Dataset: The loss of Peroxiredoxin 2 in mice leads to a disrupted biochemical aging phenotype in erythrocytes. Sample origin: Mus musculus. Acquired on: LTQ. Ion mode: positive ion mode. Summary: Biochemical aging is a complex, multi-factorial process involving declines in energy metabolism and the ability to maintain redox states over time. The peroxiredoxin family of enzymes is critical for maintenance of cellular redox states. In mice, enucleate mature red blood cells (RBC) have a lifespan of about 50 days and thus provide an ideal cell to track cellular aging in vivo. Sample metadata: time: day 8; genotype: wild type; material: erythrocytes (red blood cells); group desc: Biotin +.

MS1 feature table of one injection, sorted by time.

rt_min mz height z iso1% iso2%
3.25 385.3 8.1e3 - - -
3.26 361.1 3.4e4 1 22 13
3.26 295.2 1.8e4 - - -
3.26 296.1 1.4e4 - - -
3.27 411.0 1.5e4 - - -
3.27 517.1 1.0e4 - - -
3.27 382.5 7.1e3 - - -
3.28 276.0 3.2e4 - - -
3.28 104.2 1.9e4 - - -
3.28 258.1 1.1e4 - - -
3.28 425.7 7.3e3 - - -
3.28 148.3 3.2e4 - - -
3.29 411.8 1.6e4 - - -
3.29 119.1 1.5e4 - - -
3.29 583.5 6.9e3 - - -
3.30 231.0 1.7e4 - - -
3.31 418.2 7.4e3 - - -
3.33 564.3 5.6e4 1 26 7
3.33 154.2 9.7e3 - - -
3.33 167.0 4.7e4 - - -
3.33 129.1 4.0e4 - - -
3.33 411.4 1.9e4 - - -
3.33 222.1 1.4e4 - - -
3.34 178.1 3.0e4 - - -
3.34 578.2 2.8e4 1 32 9
3.34 504.3 1.1e4 - - -
3.35 260.0 1.4e4 - - -
3.36 233.4 3.0e4 - - -
3.36 208.1 2.7e4 - - -
3.36 252.0 9.3e3 - - -
3.36 407.1 7.6e3 - - -
3.39 494.1 7.3e3 - - -
3.40 211.0 3.1e4 - - -
3.40 341.2 1.5e4 - - -
3.40 113.2 9.2e3 - - -
3.41 209.9 6.8e4 - - -
3.41 301.0 2.0e4 - - -
3.41 293.2 7.5e3 - - -
3.41 250.1 8.8e3 - - -
3.42 608.3 4.7e4 1 23 -
